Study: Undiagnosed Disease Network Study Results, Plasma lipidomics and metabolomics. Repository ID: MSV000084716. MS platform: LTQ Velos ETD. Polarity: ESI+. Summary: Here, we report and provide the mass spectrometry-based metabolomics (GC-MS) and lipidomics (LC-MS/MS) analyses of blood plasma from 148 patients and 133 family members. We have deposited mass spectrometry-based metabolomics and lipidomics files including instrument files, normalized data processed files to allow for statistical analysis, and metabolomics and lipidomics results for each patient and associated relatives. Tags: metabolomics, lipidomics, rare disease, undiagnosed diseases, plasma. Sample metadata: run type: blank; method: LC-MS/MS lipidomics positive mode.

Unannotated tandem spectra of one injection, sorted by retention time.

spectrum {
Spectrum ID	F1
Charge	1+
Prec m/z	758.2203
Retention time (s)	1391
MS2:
picco 281.0512 int. 100
picco 341.0176 int. 69
picco 299.0618 int. 68
picco 149.0449 int. 60
picco 415.0369 int. 56
picco 359.0286 int. 51
picco 221.0844 int. 49
picco 355.0701 int. 47
picco 225.0430 int. 25
picco 147.0656 int. 20
picco 429.0885 int. 18
picco 285.0098 int. 13
picco 344.9763 int. 13
picco 326.9658 int. 13
picco 239.0953 int. 12
picco 207.0322 int. 9
picco 266.9989 int. 8
picco 475.0041 int. 7
picco 167.0555 int. 7
picco 400.9839 int. 5
picco 184.0734 int. 5
picco 503.1069 int. 4
picco 223.0637 int. 4
}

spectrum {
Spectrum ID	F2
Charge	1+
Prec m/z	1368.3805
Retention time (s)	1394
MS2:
picco 1334.3281 int. 100
picco 355.0472 int. 49
picco 429.1266 int. 49
picco 1332.8508 int. 28
picco 504.1480 int. 18
picco 356.0316 int. 18
picco 430.0593 int. 17
picco 1333.7061 int. 16
picco 503.1945 int. 15
picco 1351.3751 int. 12
picco 340.9955 int. 12
picco 445.0661 int. 10
picco 401.0458 int. 8
picco 281.0441 int. 7
picco 1317.2542 int. 7
picco 1316.0360 int. 7
picco 1318.1333 int. 6
picco 324.9537 int. 6
picco 1232.8206 int. 6
picco 1252.0422 int. 6
picco 1037.2249 int. 6
picco 1352.1692 int. 6
picco 1117.5497 int. 5
picco 1254.9148 int. 5
picco 358.9621 int. 5
picco 799.2772 int. 5
picco 1325.3250 int. 5
picco 371.0945 int. 5
}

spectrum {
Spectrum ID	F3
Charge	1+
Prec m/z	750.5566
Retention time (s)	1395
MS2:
picco 732.4382 int. 100
picco 733.5146 int. 68
picco 690.5125 int. 53
picco 715.5177 int. 50
picco 663.3807 int. 45
picco 692.3597 int. 38
picco 626.6602 int. 37
picco 665.2899 int. 35
picco 714.6821 int. 34
picco 687.3546 int. 30
picco 731.5400 int. 25
picco 629.4076 int. 18
picco 723.5797 int. 17
picco 691.2565 int. 16
picco 451.2344 int. 15
picco 708.3569 int. 14
picco 702.7972 int. 13
picco 689.4384 int. 13
picco 632.5101 int. 12
picco 506.9478 int. 12
picco 713.6887 int. 11
picco 494.4520 int. 11
picco 669.4118 int. 10
picco 390.2804 int. 10
picco 371.1664 int. 10
picco 679.8766 int. 10
picco 493.2701 int. 10
picco 620.5424 int. 10
}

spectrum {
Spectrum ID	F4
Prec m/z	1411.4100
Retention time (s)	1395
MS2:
picco 1351.1775 int. 100
picco 1075.6481 int. 98
picco 1353.3799 int. 95
picco 1316.2286 int. 72
picco 1375.8025 int. 69
picco 1393.1677 int. 65
picco 563.4703 int. 62
picco 793.4708 int. 61
picco 1024.8142 int. 52
picco 1194.4023 int. 51
picco 385.4024 int. 49
picco 1067.1168 int. 48
picco 1325.6357 int. 47
picco 724.4092 int. 45
picco 854.1941 int. 44
picco 763.4745 int. 44
picco 1337.1387 int. 40
picco 1050.9727 int. 37
picco 1300.1251 int. 37
picco 454.9838 int. 35
picco 1180.7468 int. 35
picco 648.3112 int. 34
picco 1380.9894 int. 33
picco 1096.6727 int. 33
picco 1292.7307 int. 31
picco 1000.9656 int. 31
picco 682.9164 int. 30
picco 791.5742 int. 28
}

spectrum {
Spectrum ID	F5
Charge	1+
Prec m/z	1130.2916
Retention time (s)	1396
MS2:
picco 354.9205 int. 100
picco 370.9424 int. 76
picco 444.9692 int. 59
picco 428.9656 int. 52
picco 1111.8326 int. 39
picco 340.9810 int. 39
picco 1112.7745 int. 19
picco 519.1208 int. 19
picco 266.8687 int. 19
picco 324.9389 int. 18
picco 503.0596 int. 17
picco 280.9630 int. 14
picco 1000.8047 int. 7
picco 1069.9246 int. 6
picco 284.9434 int. 6
picco 268.9138 int. 6
picco 1067.2937 int. 5
picco 359.0200 int. 5
picco 1094.8444 int. 5
picco 326.8451 int. 4
picco 1055.6315 int. 4
picco 1045.4917 int. 4
picco 250.9196 int. 4
picco 1058.0674 int. 4
picco 1070.9379 int. 4
picco 1048.5487 int. 3
picco 877.6818 int. 3
picco 923.9705 int. 3
}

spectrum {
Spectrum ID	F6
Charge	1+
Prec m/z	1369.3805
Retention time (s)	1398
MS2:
picco 1336.1661 int. 100
picco 1335.4520 int. 39
picco 431.3004 int. 30
picco 429.0224 int. 30
picco 355.0081 int. 22
picco 1334.6891 int. 17
picco 357.0374 int. 16
picco 505.9778 int. 12
picco 326.9420 int. 11
picco 1115.9607 int. 11
picco 373.0130 int. 10
picco 430.1517 int. 10
picco 503.0464 int. 9
picco 356.0142 int. 8
picco 876.0344 int. 7
picco 1337.0730 int. 7
picco 504.1194 int. 6
picco 341.0444 int. 5
picco 341.9458 int. 5
picco 295.1318 int. 5
picco 1293.6510 int. 5
picco 283.0981 int. 4
picco 502.0111 int. 4
picco 505.0748 int. 4
picco 297.1101 int. 4
picco 281.9983 int. 4
picco 371.9673 int. 3
picco 493.2746 int. 3
}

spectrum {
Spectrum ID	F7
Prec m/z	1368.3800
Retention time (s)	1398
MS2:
picco 1333.1910 int. 100
picco 355.0166 int. 54
picco 429.0762 int. 51
picco 503.0913 int. 16
picco 325.0628 int. 14
picco 281.1813 int. 13
picco 773.5294 int. 9
picco 1317.1779 int. 9
picco 341.0829 int. 8
picco 1313.8864 int. 7
picco 767.2955 int. 7
picco 1315.3792 int. 6
picco 1114.0444 int. 5
picco 373.0832 int. 5
picco 445.2116 int. 5
picco 1331.4061 int. 5
picco 1213.4893 int. 5
picco 369.2501 int. 5
picco 577.2576 int. 4
picco 1333.8232 int. 3
}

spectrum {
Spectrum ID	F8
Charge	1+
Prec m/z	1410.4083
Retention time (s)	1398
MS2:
picco 1325.7725 int. 100
picco 655.6185 int. 86
picco 1391.7218 int. 81
picco 1351.2574 int. 74
picco 1408.8894 int. 52
picco 1270.9934 int. 41
picco 519.2230 int. 36
picco 1348.0110 int. 16
picco 1228.2273 int. 15
picco 1073.9171 int. 13
picco 1273.5811 int. 11
}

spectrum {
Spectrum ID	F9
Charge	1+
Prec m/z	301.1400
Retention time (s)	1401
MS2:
picco 283.1508 int. 100
picco 141.0511 int. 24
picco 242.1499 int. 22
picco 284.2192 int. 20
picco 191.1201 int. 17
picco 241.1741 int. 16
picco 123.0956 int. 16
picco 256.1909 int. 15
picco 125.1090 int. 15
picco 219.0939 int. 13
picco 137.1635 int. 11
picco 213.1206 int. 10
picco 198.0851 int. 10
picco 227.0901 int. 10
picco 107.9508 int. 9
picco 151.9841 int. 9
picco 244.1689 int. 7
picco 245.0669 int. 6
picco 259.0968 int. 6
picco 282.2666 int. 6
picco 106.0106 int. 6
picco 67.0703 int. 5
picco 111.0598 int. 5
picco 157.1642 int. 5
picco 273.9285 int. 4
picco 214.9043 int. 3
picco 112.9768 int. 3
}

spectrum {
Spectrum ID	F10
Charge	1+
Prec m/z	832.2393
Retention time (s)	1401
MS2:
picco 355.0700 int. 100
picco 221.0844 int. 49
picco 281.0513 int. 48
picco 299.0617 int. 31
picco 149.0449 int. 30
picco 341.0177 int. 27
picco 415.0369 int. 25
picco 285.0098 int. 20
picco 225.0429 int. 17
picco 359.0286 int. 17
picco 239.0951 int. 14
picco 400.9845 int. 12
picco 266.9989 int. 11
picco 147.0656 int. 10
picco 344.9768 int. 8
picco 429.0886 int. 7
picco 326.9658 int. 6
picco 207.0322 int. 6
picco 167.0554 int. 4
picco 418.9953 int. 3
}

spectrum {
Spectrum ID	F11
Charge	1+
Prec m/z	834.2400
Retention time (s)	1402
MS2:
picco 355.0699 int. 100
picco 221.0843 int. 69
picco 357.0675 int. 66
picco 281.0510 int. 59
picco 149.0448 int. 54
picco 356.0704 int. 48
picco 299.0616 int. 38
picco 341.0174 int. 26
picco 285.0095 int. 25
picco 225.0430 int. 23
picco 415.0367 int. 23
picco 282.0514 int. 22
picco 417.0348 int. 22
picco 283.0483 int. 22
picco 239.0950 int. 20
picco 359.0285 int. 18
picco 301.0587 int. 17
picco 222.0846 int. 17
picco 343.0161 int. 17
picco 300.0620 int. 15
picco 223.0805 int. 14
picco 147.0656 int. 14
picco 416.0367 int. 13
picco 361.0263 int. 13
picco 342.0182 int. 13
picco 266.9988 int. 12
picco 287.0068 int. 11
picco 400.9836 int. 11
}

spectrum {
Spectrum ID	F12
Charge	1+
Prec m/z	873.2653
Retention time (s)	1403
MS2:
picco 812.8463 int. 100
picco 856.6899 int. 75
picco 855.8353 int. 60
picco 838.7932 int. 57
picco 837.3036 int. 36
picco 826.6102 int. 35
picco 854.8647 int. 34
picco 309.3277 int. 31
picco 742.9368 int. 26
picco 813.7197 int. 24
picco 497.5660 int. 24
picco 828.0582 int. 18
picco 685.6050 int. 17
picco 737.2786 int. 17
picco 702.5357 int. 17
picco 587.3617 int. 16
picco 788.4942 int. 15
picco 543.7651 int. 15
picco 483.4136 int. 14
picco 591.5583 int. 14
picco 771.6474 int. 13
picco 507.3353 int. 13
picco 787.5443 int. 13
picco 801.6868 int. 12
picco 575.4222 int. 12
picco 843.6000 int. 12
picco 839.7493 int. 11
picco 547.3429 int. 11
}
